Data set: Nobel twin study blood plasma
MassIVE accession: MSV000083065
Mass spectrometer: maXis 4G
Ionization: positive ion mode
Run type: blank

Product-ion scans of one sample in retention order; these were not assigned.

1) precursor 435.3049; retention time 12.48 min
++++ (above 70% of base peak)	184.0722
+++ (30-70%)	433.2570
++ (10-30%)	435.3022,426.2934,433.2921,425.2803,180.9840,199.0627
+ (below 10%)	86.0969,181.0495,316.1628,265.3007,363.1586,124.9966,206.0207,423.2980,304.3118,212.9991,197.0168,193.1833,203.0365,191.0276

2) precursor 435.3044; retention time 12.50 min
++++ (above 70% of base peak)	184.0744
+++ (30-70%)	433.2533,264.2727,433.2995
++ (10-30%)	222.9648,435.2988,426.2932,153.0235,167.0357,186.0807,415.3050,198.9894,382.7587,281.0106,142.9774,293.0709,119.9416,205.0196,242.0099,433.2059,199.0559,219.0805

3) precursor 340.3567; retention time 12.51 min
++++ (above 70% of base peak)	340.3551
++ (10-30%)	338.3450
+ (below 10%)	97.0994,84.0898,124.0891,244.8486,226.2231,111.0765,253.0914,303.3112,284.2975,83.0874,174.9915,123.0431,166.9982,177.1663,200.0253,249.9985,253.1254,153.0513,201.0582,245.1548

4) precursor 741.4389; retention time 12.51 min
++++ (above 70% of base peak)	184.0734
+++ (30-70%)	741.4393
++ (10-30%)	124.9995
+ (below 10%)	503.1179,86.0959,239.1024,603.4229,185.0720,505.0989,308.2995,299.0652,654.3350,90.9755,429.0932,324.9805,117.0911,139.1505,223.1345,359.2064,580.4070,264.0944,300.0106

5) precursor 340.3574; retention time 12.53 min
++++ (above 70% of base peak)	340.3589
++ (10-30%)	338.3500
+ (below 10%)	321.3168,86.0641,137.0626,189.0049,156.1185,182.0551,211.0623,97.0993,111.1101,138.1260,282.2733,255.9156,207.1026,88.0704,183.0293,171.9764,97.0557,240.2369,165.9568,198.1806

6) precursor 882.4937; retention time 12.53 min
++++ (above 70% of base peak)	305.9806
+++ (30-70%)	184.0716,882.4953,627.5365
++ (10-30%)	283.9990,307.9842,161.1346,880.4835,306.9742,285.0090,125.0014,571.3359,246.9061,207.1053,266.9978,603.5715,628.5481,341.3129
+ (below 10%)	578.5118,878.7122,93.0702,258.0103

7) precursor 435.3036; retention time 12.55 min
++++ (above 70% of base peak)	184.0738
+++ (30-70%)	433.2551
++ (10-30%)	124.9996,435.3064,273.9988,152.9895
+ (below 10%)	173.0251,194.9971,185.0060,97.0655,166.0110,331.1929,307.2236,153.1674,157.0167,194.0134,247.0332,266.0843,124.0879,179.1763,233.0873,251.1244

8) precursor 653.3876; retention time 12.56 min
++++ (above 70% of base peak)	653.3881
+ (below 10%)	184.0738,605.5284,206.8862,581.3005,602.4392,192.9975,172.1019,199.0955,109.1005,326.3020,570.6401,195.1401,216.8813,490.9689,111.1183,169.0441,490.0706,217.0970,227.1048,237.1086,607.3804

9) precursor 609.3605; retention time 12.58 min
++++ (above 70% of base peak)	609.3588
+ (below 10%)	184.0753,465.2971,447.2662,99.0801,225.1022,264.2643,606.5963,271.2137,291.1583,366.2631,606.3262,221.1076,367.1186,139.0727,240.0943,331.1265,381.0520,414.8309,565.1060,206.0520,324.8045

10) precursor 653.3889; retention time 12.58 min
++++ (above 70% of base peak)	653.3908
+ (below 10%)	181.0851,184.0785,123.0422,345.1776,327.0409,581.7473,166.1348,103.0135,300.0705,367.2892,123.0789,253.1628,607.9741,222.1745,365.7206,459.3320,540.2440,335.2266,436.3072,308.2939,415.3689

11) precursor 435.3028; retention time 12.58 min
++++ (above 70% of base peak)	184.0743
+++ (30-70%)	433.2603
++ (10-30%)	264.2606,239.0220,435.3055,124.9979,426.2949,79.0568,399.1945,86.1020,209.0280,264.0879,169.0082,140.9834,276.1218,132.9948,229.0016
+ (below 10%)	86.0623,95.0851,157.0245,185.0715,371.9681

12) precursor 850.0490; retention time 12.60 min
++++ (above 70% of base peak)	184.0746,807.9984
++ (10-30%)	809.0029,850.0411
+ (below 10%)	248.9156,675.9874,124.9970,247.9374,528.1744,86.0989,208.9639,215.9879,137.1274,774.4042,356.0674,576.4058,340.9175,175.9900,847.6266,266.9250,305.9863,282.1803

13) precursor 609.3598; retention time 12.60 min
++++ (above 70% of base peak)	609.3641
+ (below 10%)	184.0754,607.4254,555.3113,479.2700,265.1857,512.9793,209.0760,478.3150,451.2188,335.0751,180.9551,197.0351,325.3078,497.2444,134.0784,135.0041,279.1487,271.1553,504.6612,197.0772,325.2749

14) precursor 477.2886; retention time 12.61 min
++++ (above 70% of base peak)	477.2817
+++ (30-70%)	365.1662
++ (10-30%)	422.2284,421.2287,253.0423,254.0551,147.1217
+ (below 10%)	475.2831,251.0485,420.2360,366.1717,431.3664,109.1048,155.0304,309.1057,222.1959,82.0215,137.0369,462.1250,211.0974,357.8159,361.0937

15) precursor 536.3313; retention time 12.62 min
++++ (above 70% of base peak)	477.2966
+++ (30-70%)	365.1664,282.2771,421.2298,309.1087,253.0434
++ (10-30%)	422.2347,366.1729,310.1120,478.2953,101.0999,286.0427
+ (below 10%)	299.3001,383.1684,234.0334,235.1245,111.1127,489.8067,496.3006,201.0272,420.3168,177.0096

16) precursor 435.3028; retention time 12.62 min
++++ (above 70% of base peak)	184.0728
++ (10-30%)	433.2676
+ (below 10%)	152.9971,241.0543,235.1060,264.2712,318.1836,159.0242,322.1161,357.1002,384.2666,254.0068,180.0314,344.2652,267.1004,146.9126,416.7929,124.9983,123.0407,166.0625,370.2173,168.9740

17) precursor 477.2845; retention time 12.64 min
++++ (above 70% of base peak)	477.2839
+ (below 10%)	164.0795,475.2719,394.8663,255.1191,309.1071,307.1194,420.2273,461.2690,214.2563,419.2285,173.0281,253.0463,475.3498,139.1123,181.8838,363.1828,422.2268,209.0792,449.2429,241.9438,387.1101

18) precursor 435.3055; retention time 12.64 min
++++ (above 70% of base peak)	184.0738
+++ (30-70%)	433.2532
++ (10-30%)	191.1028,163.0167,433.7529,426.7919,216.0306,141.0937,264.2725,274.0308,424.0343
+ (below 10%)	206.9752,189.0099,167.1100,149.0210,165.0189,427.8085,112.0847,265.1225,426.3049,194.0874,107.0864

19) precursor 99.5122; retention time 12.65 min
++++ (above 70% of base peak)	88.0042,97.0100
+++ (30-70%)	98.0075
++ (10-30%)	89.0020
+ (below 10%)	83.9974,84.9951,79.9958,79.9862,90.9104

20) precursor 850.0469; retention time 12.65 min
++++ (above 70% of base peak)	184.0731,808.0007
++ (10-30%)	809.0021,675.9833,185.0745
+ (below 10%)	227.9263,563.9782,124.9987,228.9109,173.0297,451.9673,145.9527,245.9333,320.9150,339.9353,197.0769,286.1080,216.9442,86.0983,277.9659,810.0003,262.0786

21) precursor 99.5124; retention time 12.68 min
++++ (above 70% of base peak)	97.0104
+++ (30-70%)	78.9982
++ (10-30%)	88.0039,98.0072
+ (below 10%)	83.9976,89.0006,88.0556,93.0040,76.9337

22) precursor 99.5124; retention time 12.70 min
++++ (above 70% of base peak)	97.0096
+++ (30-70%)	88.0040
++ (10-30%)	79.0000,98.0111
+ (below 10%)	93.0033

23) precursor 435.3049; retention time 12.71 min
++++ (above 70% of base peak)	433.2575,184.0739
+++ (30-70%)	435.3076
++ (10-30%)	153.0235,264.2657,124.9997,393.7863,432.3697,229.0096,253.1376,433.1739,173.0273,428.3095,174.0213,251.1267,252.1244,433.8012,182.0556,201.9256,224.0314,294.1595,283.0667

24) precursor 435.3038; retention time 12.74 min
++++ (above 70% of base peak)	184.0745
+++ (30-70%)	433.2510
++ (10-30%)	155.1062,318.1905,427.3363,86.0947,79.0555,111.1184,387.7113,427.7722
+ (below 10%)	157.0180,220.0623,252.1028,425.2296,250.0792,139.1157,260.0152,264.2733,321.8166,327.1800,409.2123,139.1449

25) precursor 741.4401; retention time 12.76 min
++++ (above 70% of base peak)	184.0734
+++ (30-70%)	741.4476
++ (10-30%)	299.0608
+ (below 10%)	124.9983,359.0287,315.1721,504.1053,86.0964,186.0759,737.4105,87.0558,195.0972,669.3466,91.0576,354.8933,503.1086,185.0834,281.0556,297.1704,266.9994,482.3593,209.0079

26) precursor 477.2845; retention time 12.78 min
++++ (above 70% of base peak)	477.2815
++ (10-30%)	475.4060,419.2315
+ (below 10%)	197.0822,295.1371,227.0881,284.1407,307.1143,285.2815,366.1642,155.0122,157.0459,220.8877,461.4146,475.2203,449.2319,152.9740,248.0531,192.9999,253.0333,359.1169,440.7126

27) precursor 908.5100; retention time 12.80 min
++++ (above 70% of base peak)	305.9800
++ (10-30%)	908.5065,283.0209,266.9962,283.9975,184.0710,741.4341
+ (below 10%)	285.0068,763.5003,246.9085,649.4987,306.9745,627.5320,179.1336,735.5839,893.5768,687.4500,104.1071,129.1743,166.9171,209.1200,286.0026

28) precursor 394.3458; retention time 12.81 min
++++ (above 70% of base peak)	394.3468
+++ (30-70%)	184.0744
++ (10-30%)	322.2520,134.0948
+ (below 10%)	264.2673,323.2590,124.9962,357.3065,121.0648,224.1716,263.2511,97.1011,166.0658,265.2760,109.0962,217.0301,262.2537,196.1350,118.0782,240.2185,379.3045,106.0829

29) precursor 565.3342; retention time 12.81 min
++++ (above 70% of base peak)	565.3381
+ (below 10%)	282.2775,339.1332,281.2971,194.9583,121.1025,137.0550,308.2992,309.3215,311.3148,531.5112,426.3173,264.2094,244.1631,327.3367,510.6939,310.3054,540.0198,153.1598,84.0432,249.1064,310.3313

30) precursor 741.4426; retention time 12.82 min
++++ (above 70% of base peak)	184.0733
+++ (30-70%)	741.4404
++ (10-30%)	299.0650
+ (below 10%)	149.0423,503.1095,167.0565,185.0769,359.0271,504.1125,567.3115,308.2934,124.9993,227.8014,245.0656,102.0635,239.0983,268.9756,285.0211,155.1766,699.5327,159.0051,223.0872

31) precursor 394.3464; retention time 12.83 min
++++ (above 70% of base peak)	394.3466
+++ (30-70%)	184.0749
++ (10-30%)	322.2572
+ (below 10%)	264.2635,323.2542,250.1597,351.8370,265.2718,185.0721,236.2400,251.1657,385.8425,354.2011,274.0860,134.1020,320.1584,151.0398,239.7954,266.2715,354.3876,86.0564,174.9833

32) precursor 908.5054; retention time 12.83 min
++++ (above 70% of base peak)	305.9813
+++ (30-70%)	908.5118,283.0170
++ (10-30%)	283.9969,184.0727,306.9783
+ (below 10%)	286.0012,303.9848,307.9833,893.5854,260.9972,83.0850,242.0110,288.9797,649.4945,263.1289,612.6003,251.0996,639.4871,497.1711,124.0873,506.4955

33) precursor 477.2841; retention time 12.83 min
++++ (above 70% of base peak)	477.2838
+++ (30-70%)	363.1769
++ (10-30%)	251.0493,307.1081,184.0764,475.3138,275.0410
+ (below 10%)	475.4084,475.2674,199.0576,322.2043,206.9134,109.1023,123.0421,104.1032,187.9694,179.0133,355.2540,199.9317,215.2111,183.0831,185.0106

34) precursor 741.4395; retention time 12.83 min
++++ (above 70% of base peak)	184.0727
+++ (30-70%)	741.4415
++ (10-30%)	299.0593,239.0977
+ (below 10%)	149.0456,282.2713,309.3058,125.0018,503.1029,429.0946,504.1223,235.1004,123.1199,167.0553,297.0897,681.9761,282.0488,329.1534,624.3157,404.2027,383.1602,226.0340

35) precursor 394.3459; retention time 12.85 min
++++ (above 70% of base peak)	184.0738,394.3483
++ (10-30%)	236.2368,322.2445,264.2701,185.0804,262.2525
+ (below 10%)	83.0839,138.0871,151.0067,204.0386,138.1603,118.0671,97.0643,207.0984,85.1002,123.1164,341.2380,384.2916,125.1309,250.1553,215.0065

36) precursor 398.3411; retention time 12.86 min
++++ (above 70% of base peak)	184.0746
++ (10-30%)	264.2666,143.0002,262.2518,379.3212,135.0845,318.0001,387.2864
+ (below 10%)	243.1003,261.1379,291.2182,157.0121,313.1234,113.1282,201.0440,268.7851,327.0730,117.9588,161.1302,273.1513,284.2413,96.0879

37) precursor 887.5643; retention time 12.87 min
++++ (above 70% of base peak)	283.9980,629.5458
+++ (30-70%)	184.0727,627.5320,265.9861,628.5402,268.0018,284.9986,117.0675
++ (10-30%)	305.9808,341.3080,625.4991,281.9829,86.0989,203.1906,209.0791,355.0709,269.9803,283.0262,371.1594,287.2335,578.5335

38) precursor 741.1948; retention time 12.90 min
++++ (above 70% of base peak)	299.0629
+++ (30-70%)	184.0748,149.0436
++ (10-30%)	359.0281,281.0522,301.0612,225.0411,300.0607,239.0956,355.0692,429.0931,415.0381,167.0579,266.9976,503.1047,207.0323,221.0866,326.9735,361.0259,282.0552,360.0222,285.0100

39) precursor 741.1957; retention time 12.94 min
++++ (above 70% of base peak)	299.0616
+++ (30-70%)	184.0749,503.1102,429.0903,149.0454,300.0634,167.0561
++ (10-30%)	281.0497,359.0289,504.1170,221.0832,225.0441,355.0728,301.0612,239.0973,431.0866,415.0405,282.0537,283.0434,267.0019,341.0149,356.0679

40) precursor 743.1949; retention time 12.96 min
++++ (above 70% of base peak)	184.0736
+++ (30-70%)	741.4377
++ (10-30%)	299.0611,281.0518,503.1080
+ (below 10%)	239.0956,149.0429,359.0320,185.0737,360.0376,356.0648,300.0591,167.0540,266.9926,429.0899,355.0755,431.0850,86.0949,250.9656,306.2778,508.3776,430.0934

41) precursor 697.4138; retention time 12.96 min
++++ (above 70% of base peak)	697.4141
+ (below 10%)	225.0777,447.2191,227.1217,169.1243,184.0760,228.0945,128.1085,575.5330,461.3320,323.1392,417.3846,675.9650,271.2328,196.8271,634.4625,638.2739,249.1273,326.1721,676.8101,352.8640,593.9276

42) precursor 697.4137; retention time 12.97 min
++++ (above 70% of base peak)	697.4143
++ (10-30%)	190.9026
+ (below 10%)	139.0662,211.0276,183.1027,294.2088,140.0788,109.0653,203.0332,441.7264,101.0588,155.0302,338.1680,459.0244,559.4959,139.0358,287.1104,309.1790,265.1093,271.1476,183.0710,237.1091

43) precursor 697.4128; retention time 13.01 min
++++ (above 70% of base peak)	697.4139
+ (below 10%)	184.0692,315.0472,296.2937,459.9205,99.0793,401.0683,213.0032,308.8101,297.9492,124.0487,214.9858,238.9928,399.2144,199.0934,381.1991,332.7737,159.0562,208.9082,255.1184,586.5266,682.3377

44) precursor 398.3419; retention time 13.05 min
++++ (above 70% of base peak)	184.0733
+++ (30-70%)	264.2670
++ (10-30%)	331.1634,317.0701,248.2390,267.1206,199.0462,214.1598,111.0402,195.1034,257.1003,396.4351,207.2066,187.1538,182.9650,298.0409,380.3163,382.3055,250.2563,335.2630,85.0639,117.9584

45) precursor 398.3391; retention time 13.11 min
++++ (above 70% of base peak)	184.0726
++ (10-30%)	227.1361,229.1229,396.4200,207.1045,337.1695,82.0673,365.2727,333.8251,162.8212,150.9687,226.0978,381.3040,185.0836,111.0804,123.0414,246.9149,269.1313,281.2101,379.3044,142.0509,164.1882

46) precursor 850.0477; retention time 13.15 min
++++ (above 70% of base peak)	808.0018
+++ (30-70%)	184.0736
++ (10-30%)	808.9983,850.0572
+ (below 10%)	523.9543,185.0786,431.9442,807.9123,228.9109,299.0583,247.9939,168.0405,188.9548,190.9059,248.9186,225.0439,259.9428,545.2668,846.6458,563.4946,847.1595,485.2369

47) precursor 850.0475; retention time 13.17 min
++++ (above 70% of base peak)	808.0046
+++ (30-70%)	184.0713
++ (10-30%)	809.0063,850.0494,675.9844,320.9160,245.9377
+ (below 10%)	175.9906,543.9645,563.9720,123.0432,339.9376,411.9436,247.9452,451.9514,147.9586,452.1222,125.0041,227.9244,238.9541,151.0044,590.7655

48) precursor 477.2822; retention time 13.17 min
++++ (above 70% of base peak)	477.2806
++ (10-30%)	183.0678,475.4082,363.1698
+ (below 10%)	143.0568,153.0945,193.1214,101.0581,121.0999,80.9477,121.0640,209.1161,251.0543,366.1586,137.0096,307.0713,457.6999,264.8903,253.0441,296.1753,475.3202,97.0247

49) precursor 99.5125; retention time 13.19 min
++++ (above 70% of base peak)	97.0098
++ (10-30%)	88.0030,98.0065
+ (below 10%)	79.9965,83.9978,92.9461,93.0020,79.0004

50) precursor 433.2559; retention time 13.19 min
++++ (above 70% of base peak)	433.2579
+++ (30-70%)	184.0702
++ (10-30%)	167.0697,172.9147,292.1294,274.9862,244.0042,386.1932,189.1665,431.3548
+ (below 10%)	151.0040,151.1101,270.0552,124.9960,193.0836,280.9039,295.0745,307.1816,308.0568,431.3882,165.0574,211.0813

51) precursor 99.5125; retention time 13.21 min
++++ (above 70% of base peak)	97.0093,88.0040
+++ (30-70%)	98.0066
+ (below 10%)	83.0443,89.0033,78.9982,92.9487

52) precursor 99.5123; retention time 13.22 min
++++ (above 70% of base peak)	97.0098
++ (10-30%)	88.0042,98.0072,78.9993
+ (below 10%)	79.9978,88.9993

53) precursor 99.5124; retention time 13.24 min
++++ (above 70% of base peak)	97.0098
+++ (30-70%)	88.0044
++ (10-30%)	98.0084,78.9993
+ (below 10%)	89.0007,96.1346,83.9967

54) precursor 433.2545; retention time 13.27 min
++++ (above 70% of base peak)	433.2566
++ (10-30%)	184.0725,81.0569
+ (below 10%)	236.0328,248.0937,154.9992,384.7488,135.0031,143.9704,199.0615,125.0212,191.9870,119.0163,153.0859,136.9874,167.0057,187.0755,264.2726,183.0546,231.9877,271.0305,321.2057

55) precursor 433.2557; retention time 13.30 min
++++ (above 70% of base peak)	433.2562
++ (10-30%)	184.0758,363.2328,233.2307,264.2655,398.3147,236.1374,99.0430,157.0176,204.1108,127.1512,90.9741,311.8613,330.7998
+ (below 10%)	253.1116,111.0419,131.0008,153.0937,215.9096,267.1639,274.9891,324.1823

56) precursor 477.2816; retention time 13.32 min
++++ (above 70% of base peak)	477.2842
+ (below 10%)	475.2960,255.1241,81.0737,316.0846,132.1076,348.1831,403.2053,187.1465,233.1256,379.2117,112.0442,286.0988,407.1625,410.3707,139.0388,158.9949,161.0956,150.0667,195.0695,125.0571,299.9826

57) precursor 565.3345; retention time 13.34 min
++++ (above 70% of base peak)	565.3337
++ (10-30%)	310.3082
+ (below 10%)	282.2749,309.3240,216.0614,268.2847,562.5321,543.3043,283.2761,395.2420,150.1006,153.0902,121.1014,132.9675,146.9942,191.1138,203.8581,85.0624,165.0243,225.1062,448.7148,130.0554

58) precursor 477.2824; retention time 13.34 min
++++ (above 70% of base peak)	477.2835
++ (10-30%)	251.0477
+ (below 10%)	269.0583,227.0908,181.0854,215.0282,475.3032,335.2242,475.2583,200.0913,313.0579,363.1716,239.0964,373.2988,101.0556,125.1291,212.0776,235.0627,387.2028,125.0633,137.0055,195.0996

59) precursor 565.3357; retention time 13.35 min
++++ (above 70% of base peak)	565.3372
++ (10-30%)	282.2799,310.3099
+ (below 10%)	281.2972,123.0396,140.0670,180.8800,243.0827,563.2984,155.0290,298.3520,95.0858,287.1102,311.3032,245.2254,309.3264,398.0579,246.0704,225.0028,454.2512,552.9633,184.0723

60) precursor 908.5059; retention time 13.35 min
++++ (above 70% of base peak)	305.9797
+++ (30-70%)	908.5098
++ (10-30%)	184.0739,284.0014,306.9838,146.9807
+ (below 10%)	603.5307,104.1083,307.9931,283.0222,741.4424,906.5439,484.1423,204.8949,177.1624,112.0195,458.2363,95.0749,303.9899,113.0954,246.9079,278.9304

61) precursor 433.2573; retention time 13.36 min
++++ (above 70% of base peak)	433.2550
++ (10-30%)	184.0723,161.8631,311.1490,143.0562
+ (below 10%)	170.0561,250.0197,125.0599,347.1132,264.2644,390.2537,430.7198,208.1053,99.0381,345.1176,116.9822,151.0047,166.0644,398.3901,300.8238,113.1378,111.1132

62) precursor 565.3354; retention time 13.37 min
++++ (above 70% of base peak)	565.3339
++ (10-30%)	282.2773
+ (below 10%)	310.3101,327.3303,348.1753,506.2131,214.0798,191.1087,309.3308,533.5145,227.0927,109.0293,281.3018,340.1748,155.1110,174.0773,132.9826,393.1883,399.1478,109.0993,237.1145,240.1366

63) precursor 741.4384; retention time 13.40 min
++++ (above 70% of base peak)	741.4434
+++ (30-70%)	184.0743
+ (below 10%)	124.9994,434.3007,299.0637,99.0796,215.0151,194.1176,372.1112,152.0652,310.3202,207.0458,240.1013,404.2006,599.4843,381.2010,155.0651,197.0762,154.1282,182.9993,264.2705,300.8035
